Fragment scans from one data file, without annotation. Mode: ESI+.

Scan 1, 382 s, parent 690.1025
{133.089, 100} {133.087, 51} {102.068, 42} {177.115, 35} {102.069, 34} {124.082, 26} {129.092, 25} {687.787, 24} {101.061, 23} {688.119, 22} {109.078, 21} {688.451, 21} {102.066, 20} {688.127, 18} {334.893, 16} {688.459, 16} {688.463, 16} {682.782, 16}

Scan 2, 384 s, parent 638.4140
{133.089, 100} {133.087, 58} {328.868, 33} {303.199, 32} {175.116, 30} {279.180, 29} {327.963, 26} {616.039, 26} {133.085, 25} {496.963, 25} {443.503, 25} {628.868, 25} {186.110, 24} {319.688, 24} {323.681, 24} {338.733, 24} {204.137, 24} {625.018, 23}

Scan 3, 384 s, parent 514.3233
{133.087, 100} {133.089, 100} {177.117, 71} {212.134, 59} {168.109, 57} {175.116, 47} {337.240, 46} {103.078, 41} {261.151, 40} {274.183, 38} {324.190, 37} {151.086, 37} {285.697, 36} {140.094, 34} {153.107, 34} {220.152, 34} {140.097, 34} {265.179, 34}

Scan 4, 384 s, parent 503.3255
{133.087, 100} {160.111, 45} {195.113, 41} {160.113, 40} {191.129, 40} {147.105, 36} {177.115, 35} {184.123, 33} {422.883, 30} {169.119, 30} {242.165, 27} {234.825, 27} {133.089, 26} {225.817, 26} {131.109, 26} {177.117, 26} {252.162, 25} {275.152, 25}

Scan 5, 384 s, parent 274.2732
{274.275, 100} {102.093, 7} {257.272, 4}

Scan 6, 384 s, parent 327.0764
{327.079, 100} {327.076, 25} {327.073, 20} {135.083, 13} {268.833, 13} {244.789, 11} {174.880, 10} {241.011, 10} {140.918, 10} {266.844, 10} {290.957, 10} {253.016, 9} {115.055, 8} {227.876, 8} {232.007, 8} {234.171, 6} {285.820, 6} {299.083, 6}

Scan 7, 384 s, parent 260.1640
{260.167, 100} {260.164, 25} {159.069, 12} {159.071, 11} {158.058, 10} {130.065, 8} {172.076, 7} {116.050, 6} {146.061, 5} {130.069, 5} {186.094, 5} {168.105, 5} {176.073, 5} {159.067, 5} {117.057, 5} {214.125, 5} {116.052, 4} {144.047, 4}

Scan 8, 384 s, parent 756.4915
{102.069, 100} {133.089, 84} {124.084, 59} {129.094, 44} {124.082, 42} {131.089, 40} {102.068, 33} {133.091, 33} {102.071, 31} {133.087, 31} {319.883, 30} {286.189, 28} {751.149, 28} {756.481, 25} {222.142, 25} {177.104, 23} {756.486, 23} {177.115, 23}

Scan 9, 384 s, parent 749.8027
{102.069, 100} {102.071, 72} {133.089, 71} {129.094, 71} {748.138, 61} {748.146, 49} {669.088, 44} {748.133, 43} {117.091, 42} {748.142, 37} {103.075, 36} {388.751, 35} {747.831, 32} {219.126, 31} {324.868, 30} {103.042, 30} {607.059, 30} {124.082, 29}

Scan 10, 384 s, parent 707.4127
{295.690, 100} {133.087, 98} {294.859, 72} {102.066, 60} {705.757, 55} {306.856, 54} {102.069, 53} {132.092, 53} {279.183, 50} {274.914, 47} {134.093, 44} {250.161, 44} {102.068, 43} {325.215, 43} {177.113, 42} {177.117, 42} {368.244, 42} {426.775, 42}

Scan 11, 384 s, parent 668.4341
{102.069, 100} {133.087, 33} {133.089, 33} {177.113, 25} {129.092, 20} {324.222, 19} {287.699, 19} {318.880, 19} {307.194, 18} {133.091, 17} {102.071, 17} {147.103, 16} {113.060, 16} {353.903, 16} {368.250, 14} {177.117, 14} {445.793, 14} {250.831, 13}

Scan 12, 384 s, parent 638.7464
{133.089, 100} {133.087, 78} {102.066, 44} {633.656, 42} {124.080, 35} {146.097, 34} {131.073, 30} {402.265, 27} {345.681, 27} {346.231, 27} {133.085, 27} {129.092, 26} {355.880, 26} {333.195, 25} {298.174, 25} {191.129, 24} {365.741, 24} {102.068, 24}

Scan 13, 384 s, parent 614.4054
{102.069, 100} {133.089, 70} {133.087, 65} {124.082, 43} {331.722, 43} {177.111, 41} {124.084, 39} {537.352, 36} {334.217, 33} {538.327, 33} {173.123, 32} {453.533, 32} {318.883, 31} {583.315, 31} {349.922, 31} {609.405, 31} {314.213, 30} {365.901, 30}

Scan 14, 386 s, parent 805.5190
{133.089, 100} {102.065, 58} {805.522, 54} {102.068, 46} {124.082, 41} {109.076, 40} {102.071, 40} {631.042, 34} {115.079, 25} {153.105, 25} {799.828, 23} {147.107, 21} {155.102, 20} {800.176, 20} {103.079, 19} {133.083, 19} {103.076, 18} {302.701, 18}

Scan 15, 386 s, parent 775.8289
{133.089, 100} {102.068, 42} {133.087, 40} {102.069, 38} {775.836, 37} {177.115, 29} {109.076, 27} {775.832, 26} {235.159, 17} {101.060, 15} {244.836, 15} {315.705, 15} {103.039, 14} {398.259, 13} {116.086, 13} {146.099, 13} {551.852, 13} {373.707, 13}

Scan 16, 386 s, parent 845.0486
{133.089, 100} {109.078, 84} {834.031, 75} {124.082, 53} {832.051, 53} {515.340, 37} {398.761, 37} {778.497, 36} {428.301, 33} {805.518, 33} {805.513, 32} {133.091, 31} {124.084, 30} {513.823, 30} {518.361, 30} {831.559, 30} {836.492, 29} {100.085, 28}

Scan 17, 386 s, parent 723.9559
{133.089, 100} {721.983, 70} {102.069, 49} {721.987, 46} {133.091, 45} {133.087, 39} {177.117, 38} {721.961, 36} {133.085, 35} {721.991, 34} {721.995, 34} {103.078, 33} {101.061, 30} {723.958, 28} {129.094, 25} {721.978, 25} {723.963, 24} {103.076, 24}

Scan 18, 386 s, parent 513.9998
{133.087, 100} {109.076, 79} {102.069, 57} {124.082, 53} {249.172, 51} {437.801, 38} {131.089, 37} {177.117, 37} {219.147, 35} {241.814, 34} {210.808, 33} {317.699, 33} {118.095, 32} {294.200, 32} {173.119, 31} {124.084, 31} {230.824, 31} {264.842, 31}

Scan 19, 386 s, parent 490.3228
{177.115, 100} {133.089, 94} {168.109, 82} {133.091, 79} {212.132, 64} {103.078, 60} {349.228, 52} {101.061, 51} {165.100, 49} {221.135, 48} {133.085, 47} {319.143, 45} {180.105, 44} {297.178, 44} {133.087, 43} {242.148, 40} {133.082, 40} {197.129, 39}

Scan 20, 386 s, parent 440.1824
{340.098, 100} {340.089, 63} {340.095, 56} {409.165, 51} {308.067, 35} {309.072, 33} {293.049, 32} {378.141, 32} {199.129, 31} {341.096, 31} {347.933, 30} {340.092, 30} {133.087, 29} {298.097, 27} {167.064, 27} {183.059, 26} {220.051, 26} {372.197, 26}

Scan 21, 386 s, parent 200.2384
{200.241, 100} {200.236, 45} {200.239, 42} {116.144, 6} {116.146, 6}

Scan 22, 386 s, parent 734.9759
{133.089, 100} {375.751, 76} {266.181, 68} {734.983, 66} {133.087, 60} {264.174, 53} {616.910, 48} {513.329, 48} {318.206, 46} {133.091, 46} {131.089, 45} {618.886, 45} {280.200, 43} {280.690, 42} {129.096, 40} {133.085, 39} {550.858, 39} {131.093, 39}

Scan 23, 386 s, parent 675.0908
{102.069, 100} {133.089, 54} {133.087, 49} {109.078, 45} {124.082, 45} {673.445, 43} {102.068, 38} {131.091, 34} {675.098, 31} {673.108, 30} {124.084, 29} {103.076, 28} {177.115, 25} {668.774, 24} {309.705, 24} {673.441, 23} {236.161, 22} {673.449, 20}

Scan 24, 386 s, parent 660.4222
{102.069, 100} {133.087, 87} {658.766, 76} {660.422, 72} {658.770, 71} {658.422, 67} {658.426, 62} {653.092, 54} {653.767, 50} {418.245, 46} {653.407, 43} {279.841, 41} {399.266, 40} {660.418, 40} {660.426, 40} {335.871, 39} {513.798, 39} {133.091, 38}

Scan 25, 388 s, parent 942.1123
{133.089, 100} {109.076, 65} {942.125, 42} {942.120, 41} {942.115, 39} {129.092, 38} {147.102, 36} {164.097, 36} {151.084, 36} {160.115, 35} {103.078, 34} {131.073, 31} {147.107, 30} {942.110, 30} {173.102, 27} {133.087, 26} {143.108, 25} {134.090, 25}

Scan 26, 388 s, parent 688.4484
{102.069, 100} {133.091, 79} {133.089, 48} {133.087, 46} {427.284, 37} {333.893, 35} {316.216, 35} {319.219, 34} {686.735, 33} {103.076, 32} {319.880, 32} {319.883, 32} {684.091, 32} {220.154, 32} {101.061, 31} {353.909, 31} {327.857, 30} {133.085, 29}

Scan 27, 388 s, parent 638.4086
{133.087, 100} {102.069, 96} {147.103, 62} {109.076, 53} {146.097, 53} {397.761, 46} {431.873, 45} {363.899, 45} {221.140, 41} {413.932, 41} {102.071, 38} {284.859, 38} {101.061, 38} {177.115, 38} {309.872, 36} {383.761, 36} {419.911, 36} {131.113, 35}

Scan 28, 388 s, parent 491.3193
{102.068, 100} {102.069, 97} {133.085, 95} {177.113, 73} {302.182, 61} {239.810, 47} {197.131, 47} {346.716, 47} {177.115, 46} {357.241, 45} {264.839, 44} {212.798, 43} {276.173, 43} {144.064, 43} {276.191, 40} {217.130, 40} {299.868, 39} {235.156, 39}

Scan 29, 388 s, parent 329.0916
{329.094, 100} {314.081, 69} {127.043, 61} {140.051, 61} {256.087, 54} {301.103, 51} {311.081, 51} {113.993, 47} {264.793, 44} {272.120, 44} {329.091, 42} {128.051, 42} {301.100, 40} {301.098, 38} {302.102, 36} {285.070, 34} {273.101, 33} {140.052, 31}

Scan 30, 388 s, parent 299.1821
{299.184, 100} {299.181, 17} {123.012, 7} {276.827, 6} {184.065, 6} {225.129, 5} {109.100, 5} {271.089, 3} {119.038, 3}

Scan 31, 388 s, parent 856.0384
{133.089, 100} {854.061, 95} {133.087, 65} {854.066, 58} {854.056, 55} {856.043, 53} {854.070, 41} {853.567, 38} {853.562, 33} {129.094, 32} {124.084, 30} {856.034, 30} {103.076, 27} {177.113, 24} {124.080, 24} {853.576, 23} {131.109, 22} {854.075, 22}

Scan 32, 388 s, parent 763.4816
{133.089, 100} {761.833, 72} {109.078, 72} {102.069, 49} {761.505, 45} {102.068, 36} {153.107, 34} {133.087, 30} {113.062, 30} {761.837, 29} {103.076, 28} {124.082, 28} {761.497, 28} {761.841, 27} {763.478, 26} {129.094, 26} {129.092, 25} {367.244, 25}

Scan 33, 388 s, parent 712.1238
{133.089, 100} {235.156, 63} {102.068, 63} {265.171, 53} {299.862, 48} {437.292, 46} {125.086, 44} {481.313, 43} {591.035, 43} {534.689, 42} {124.080, 41} {147.105, 40} {242.178, 39} {270.182, 39} {329.892, 39} {109.076, 37} {610.388, 37} {407.942, 36}

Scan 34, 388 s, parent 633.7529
{133.091, 100} {102.068, 90} {628.745, 88} {628.080, 77} {133.087, 74} {633.748, 72} {633.744, 70} {633.760, 68} {102.069, 68} {177.117, 64} {633.752, 60} {341.218, 59} {124.086, 52} {177.113, 51} {124.082, 50} {177.115, 48} {287.693, 46} {633.756, 46}

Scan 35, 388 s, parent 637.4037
{295.199, 100} {457.784, 74} {101.063, 73} {355.898, 69} {501.324, 68} {635.400, 68} {342.726, 63} {621.874, 62} {358.170, 62} {380.255, 62} {250.163, 61} {327.190, 61} {282.196, 60} {318.203, 59} {384.742, 59} {101.061, 57} {616.353, 56} {632.142, 55}

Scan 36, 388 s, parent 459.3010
{131.093, 100} {177.111, 65} {155.082, 64} {207.131, 64} {375.913, 62} {252.147, 61} {359.859, 61} {227.125, 60} {282.172, 59} {178.113, 59} {187.116, 58} {303.843, 57} {363.221, 56} {369.203, 53} {176.119, 53} {183.112, 53} {232.130, 53} {365.221, 52}

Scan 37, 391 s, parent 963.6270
{133.089, 100} {133.087, 78} {963.627, 54} {134.090, 35} {138.099, 30} {131.093, 28} {168.111, 28} {134.092, 25} {129.094, 24} {131.073, 23} {118.088, 22} {303.210, 21} {177.121, 21} {872.550, 20} {147.103, 19} {153.107, 19} {889.713, 19} {97.032, 18}

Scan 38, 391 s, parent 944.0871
{133.087, 100} {941.615, 75} {133.091, 61} {942.125, 57} {103.076, 56} {124.084, 52} {177.113, 43} {944.100, 41} {103.078, 40} {133.085, 40} {944.095, 39} {133.089, 37} {941.620, 36} {942.110, 34} {941.606, 34} {129.094, 33} {942.115, 31} {135.060, 31}

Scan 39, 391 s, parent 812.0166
{133.087, 100} {131.091, 99} {812.007, 58} {812.012, 46} {812.021, 44} {810.050, 39} {397.755, 36} {152.088, 32} {159.113, 31} {810.041, 31} {117.093, 30} {199.131, 30} {398.256, 30} {812.025, 29} {129.094, 28} {810.036, 28} {266.186, 28} {138.099, 27}

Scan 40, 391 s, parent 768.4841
{131.091, 100} {177.115, 95} {768.486, 80} {133.089, 79} {238.147, 65} {237.143, 61} {519.823, 59} {523.085, 58} {768.494, 57} {133.087, 55} {427.275, 55} {148.109, 54} {146.095, 53} {414.260, 53} {102.063, 50} {691.963, 49} {175.097, 49} {264.179, 47}

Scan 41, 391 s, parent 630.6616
{133.089, 100} {133.087, 65} {103.076, 56} {177.115, 48} {435.038, 42} {421.944, 41} {102.068, 40} {446.971, 29} {124.082, 28} {335.211, 28} {488.335, 28} {578.049, 28} {422.866, 28} {464.319, 26} {235.154, 26} {202.117, 25} {446.036, 24} {391.020, 24}

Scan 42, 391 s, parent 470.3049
{133.089, 100} {174.099, 91} {286.189, 90} {245.138, 85} {177.117, 76} {102.069, 74} {153.103, 66} {307.194, 62} {195.113, 61} {173.100, 60} {195.115, 58} {354.701, 55} {354.234, 54} {235.135, 54} {129.092, 53} {209.105, 53} {144.077, 52} {305.189, 52}

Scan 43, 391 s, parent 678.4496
{102.068, 100} {133.091, 98} {133.087, 88} {678.449, 75} {102.069, 36} {177.113, 35} {354.242, 33} {133.089, 32} {672.108, 28} {102.071, 28} {353.906, 27} {129.092, 26} {373.255, 25} {287.691, 25} {583.384, 25} {602.729, 22} {147.105, 22} {431.814, 22}

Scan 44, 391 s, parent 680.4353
{133.089, 100} {678.453, 92} {680.434, 81} {678.445, 79} {678.449, 70} {678.457, 63} {678.790, 62} {101.061, 58} {103.078, 52} {133.087, 50} {678.124, 48} {177.115, 47} {426.932, 44} {368.918, 43} {133.091, 43} {680.442, 42} {678.461, 42} {129.090, 42}

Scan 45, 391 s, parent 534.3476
{133.087, 100} {133.089, 61} {102.068, 26} {173.121, 24} {206.136, 22} {101.061, 21} {260.162, 21} {197.129, 21} {299.203, 20} {290.192, 18} {370.227, 18} {146.093, 18} {230.155, 18} {219.142, 18} {387.998, 18} {101.063, 17} {177.117, 17} {292.849, 17}

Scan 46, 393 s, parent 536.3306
{184.076, 100} {518.325, 51} {536.338, 42} {184.071, 29} {125.001, 29} {104.110, 20} {518.336, 18} {105.112, 18} {124.086, 17} {519.333, 14} {520.331, 12} {519.344, 12} {519.416, 4} {500.316, 3}

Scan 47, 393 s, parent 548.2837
{548.287, 100} {159.093, 51} {449.226, 50} {385.226, 47} {136.079, 44} {142.061, 43} {520.298, 42} {186.131, 39} {548.291, 38} {136.075, 38} {130.065, 37} {359.179, 36} {548.283, 36} {351.147, 35} {263.142, 34} {191.083, 33} {449.213, 33} {507.147, 33}

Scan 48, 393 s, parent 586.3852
{133.087, 100} {133.089, 73} {133.091, 48} {241.158, 29} {339.233, 28} {177.115, 27} {325.215, 25} {197.131, 24} {146.097, 23} {109.075, 23} {264.174, 23} {392.008, 21} {347.237, 21} {240.160, 20} {279.186, 20} {321.703, 20} {478.319, 19} {117.095, 19}

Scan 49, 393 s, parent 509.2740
{136.077, 100} {120.082, 82} {410.211, 40} {346.216, 36} {481.286, 27} {121.087, 24} {247.146, 22} {509.280, 21} {362.210, 21} {411.210, 18} {311.142, 18} {263.139, 13} {283.147, 13} {171.151, 12} {465.263, 11} {481.299, 10} {482.312, 9} {363.215, 9}

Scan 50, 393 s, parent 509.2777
{346.216, 100} {120.084, 95} {136.077, 60} {362.210, 47} {346.213, 43} {481.286, 39} {136.079, 36} {346.219, 36} {362.207, 34} {481.289, 33} {247.148, 30} {346.210, 29} {120.080, 27} {283.150, 26} {410.214, 22} {120.082, 21} {481.275, 21} {199.149, 21}

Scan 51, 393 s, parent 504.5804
{133.087, 100} {124.082, 96} {177.115, 94} {102.069, 89} {124.080, 58} {138.099, 58} {191.129, 54} {367.235, 54} {133.102, 53} {254.831, 51} {178.117, 47} {153.105, 46} {265.166, 46} {197.129, 45} {265.833, 44} {279.183, 44} {313.692, 42} {129.092, 42}

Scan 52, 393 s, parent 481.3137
{133.087, 100} {133.091, 54} {102.069, 54} {169.106, 45} {133.089, 37} {248.895, 37} {229.805, 35} {177.115, 34} {190.121, 33} {291.860, 30} {124.080, 29} {213.141, 29} {131.095, 29} {265.835, 29} {146.095, 28} {210.118, 28} {269.151, 28} {304.188, 28}

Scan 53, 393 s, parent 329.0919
{329.094, 100} {329.088, 16} {175.045, 9} {129.060, 8} {115.057, 8} {118.066, 7} {132.048, 6} {112.973, 6} {174.880, 6} {266.795, 6} {146.063, 6} {101.042, 6} {132.050, 5} {147.061, 5} {121.092, 5} {203.077, 5} {105.035, 5} {205.093, 5}

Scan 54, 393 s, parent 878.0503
{878.057, 100} {876.082, 90} {878.053, 89} {133.085, 73} {133.089, 65} {876.068, 53} {133.092, 44} {133.087, 41} {876.073, 41} {133.091, 40} {876.087, 38} {113.063, 30} {129.092, 28} {102.068, 27} {103.078, 26} {101.063, 26} {876.078, 26} {147.103, 26}

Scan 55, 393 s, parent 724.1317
{133.089, 100} {102.069, 65} {722.479, 42} {722.144, 39} {133.091, 29} {102.071, 29} {722.131, 24} {722.152, 24} {722.148, 22} {724.128, 20} {722.492, 19} {724.124, 19} {129.094, 18} {147.105, 18} {124.084, 18} {309.711, 18} {117.091, 17} {124.082, 17}

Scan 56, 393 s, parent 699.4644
{133.087, 100} {133.089, 76} {129.094, 55} {109.076, 34} {303.180, 32} {123.061, 31} {124.082, 31} {131.091, 31} {103.078, 28} {694.093, 27} {361.242, 27} {488.276, 27} {133.091, 27} {416.276, 27} {579.383, 26} {242.165, 26} {300.708, 26} {129.080, 24}

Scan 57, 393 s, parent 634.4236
{102.069, 100} {133.089, 76} {628.084, 56} {133.087, 55} {101.061, 46} {628.753, 44} {131.071, 42} {628.080, 40} {109.076, 37} {628.420, 36} {103.076, 33} {177.115, 33} {133.091, 32} {634.432, 31} {316.719, 30} {133.085, 30} {634.428, 28} {102.071, 28}

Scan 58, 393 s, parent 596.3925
{133.087, 100} {133.089, 72} {102.068, 56} {588.893, 54} {283.160, 48} {288.896, 44} {544.316, 44} {596.399, 43} {596.391, 40} {364.162, 39} {101.063, 38} {111.054, 37} {373.729, 36} {350.215, 34} {172.110, 34} {177.111, 34} {327.185, 34} {396.772, 33}

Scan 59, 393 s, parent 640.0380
{257.791, 100} {557.991, 73} {635.695, 72} {405.844, 57} {637.712, 57} {638.363, 52} {133.085, 50} {522.640, 50} {582.705, 45} {545.382, 42} {136.066, 41} {248.038, 40} {638.032, 40} {133.087, 38} {528.731, 34} {597.998, 30} {614.330, 29} {577.722, 15}

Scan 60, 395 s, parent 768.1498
{133.089, 100} {766.507, 43} {131.091, 28} {242.165, 24} {407.269, 24} {102.068, 20} {124.082, 20} {147.107, 20} {638.722, 20} {177.113, 19} {109.076, 18} {525.683, 18} {173.100, 17} {191.129, 17} {399.275, 17} {416.941, 17} {432.290, 16} {179.125, 15}

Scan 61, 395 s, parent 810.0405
{133.087, 100} {133.085, 97} {103.078, 63} {144.077, 53} {113.060, 50} {131.073, 48} {265.181, 44} {704.972, 39} {323.212, 35} {213.139, 34} {131.075, 34} {129.096, 30} {506.357, 30} {807.969, 29} {177.119, 29} {155.100, 28} {485.326, 28} {770.506, 28}

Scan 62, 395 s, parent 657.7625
{124.082, 100} {133.087, 75} {133.091, 71} {102.069, 67} {133.089, 60} {235.159, 58} {109.078, 57} {422.772, 56} {103.078, 53} {589.380, 52} {343.897, 50} {341.221, 49} {309.205, 48} {353.900, 47} {382.910, 47} {101.061, 46} {309.886, 45} {501.331, 45}

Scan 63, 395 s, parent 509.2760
{120.084, 100} {120.082, 85} {136.079, 75} {136.081, 72} {136.077, 67} {362.213, 52} {346.213, 40} {346.216, 34} {263.139, 31} {464.261, 28} {283.150, 26} {311.145, 26} {311.148, 26} {247.143, 24} {410.208, 24} {263.145, 22} {509.277, 22} {119.052, 21}

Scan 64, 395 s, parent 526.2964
{120.080, 100} {136.079, 87} {509.277, 77} {120.082, 71} {136.077, 63} {509.280, 59} {136.075, 55} {509.284, 49} {509.295, 36} {219.152, 32} {481.279, 32} {410.214, 30} {510.276, 28} {410.211, 26} {171.153, 26} {481.286, 26} {120.085, 24} {346.213, 23}

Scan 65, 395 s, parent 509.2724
{124.082, 100} {133.087, 81} {146.095, 73} {177.113, 71} {101.061, 69} {131.089, 61} {133.089, 55} {197.129, 51} {221.147, 44} {191.134, 43} {199.126, 43} {191.132, 41} {220.149, 39} {362.210, 39} {177.115, 38} {219.177, 37} {138.099, 34} {243.170, 34}

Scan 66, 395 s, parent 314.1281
{297.105, 100} {314.132, 82} {314.129, 78} {297.102, 68} {297.108, 45} {298.108, 36} {297.094, 22} {143.076, 20} {314.126, 18} {298.114, 18} {297.110, 18} {286.101, 14} {297.097, 13} {269.112, 10} {158.086, 9} {158.088, 9} {170.063, 8} {296.122, 8}

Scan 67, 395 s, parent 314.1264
{314.129, 100} {297.105, 56} {297.102, 34} {297.108, 16} {312.116, 16} {312.105, 16} {158.082, 14} {299.110, 14} {117.047, 13} {158.086, 12} {198.071, 12} {298.114, 12} {102.045, 11} {168.093, 11} {193.092, 11} {227.073, 11} {257.094, 11} {143.076, 10}

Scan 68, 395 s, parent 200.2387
{200.241, 100} {116.144, 12}

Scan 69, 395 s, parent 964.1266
{133.089, 100} {133.087, 45} {129.094, 23} {964.127, 21} {103.078, 20} {146.097, 18} {103.076, 18} {177.115, 16} {109.076, 13} {129.098, 13} {124.086, 13} {153.105, 12} {113.062, 11} {361.194, 11} {101.061, 10} {235.156, 10} {101.060, 10} {160.111, 10}

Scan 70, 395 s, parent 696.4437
{133.087, 100} {694.447, 96} {694.443, 90} {694.776, 83} {102.069, 67} {694.788, 59} {694.780, 53} {133.085, 47} {133.089, 46} {694.438, 42} {133.091, 42} {103.078, 40} {694.105, 33} {103.076, 33} {133.092, 30} {147.103, 30} {689.097, 29} {694.801, 29}

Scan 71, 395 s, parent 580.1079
{133.087, 100} {290.897, 89} {355.201, 87} {238.774, 86} {290.900, 85} {323.968, 79} {271.164, 78} {248.138, 76} {287.166, 76} {363.963, 76} {580.110, 75} {300.917, 74} {103.079, 73} {575.135, 73} {124.082, 71} {396.895, 70} {466.518, 70} {154.047, 70}

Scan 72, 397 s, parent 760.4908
{133.089, 100} {102.069, 54} {317.707, 27} {177.115, 27} {102.068, 25} {671.768, 24} {133.091, 23} {277.185, 23} {383.253, 23} {324.723, 21} {432.290, 21} {475.986, 21} {609.401, 20} {103.073, 20} {133.087, 20} {622.737, 20} {742.801, 20} {325.190, 19}

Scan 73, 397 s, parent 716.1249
{133.089, 100} {102.069, 76} {133.092, 61} {102.068, 59} {270.844, 56} {387.257, 54} {300.878, 52} {542.338, 52} {383.742, 51} {568.028, 49} {127.078, 49} {500.995, 45} {111.076, 44} {353.906, 42} {358.239, 42} {363.908, 42} {378.248, 42} {146.097, 42}

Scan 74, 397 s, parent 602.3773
{133.089, 100} {274.157, 95} {283.700, 93} {277.151, 83} {508.935, 83} {281.832, 75} {429.427, 75} {602.372, 71} {342.981, 70} {590.663, 70} {339.985, 69} {295.209, 68} {573.109, 64} {315.708, 63} {330.690, 62} {430.780, 62} {194.771, 61} {298.206, 61}

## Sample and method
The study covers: Penicillium atramentosum, Vibrio cholerae O1 biovar El Tor
MS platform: timsTOF fleX
Preparation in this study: LC-TIMS-MS/MS and MALDI-TIMS-qTOF imaging on a timsTOF fleX; samples at 1 mg/mL in methanol.
Method: timsTOF fleX
Project: TIMSCONVERT Raw Data LC-TIMS-MS/MS MALDI-TIMS-qTOF-DD MAALDI-TIMS-qTOF-IMS
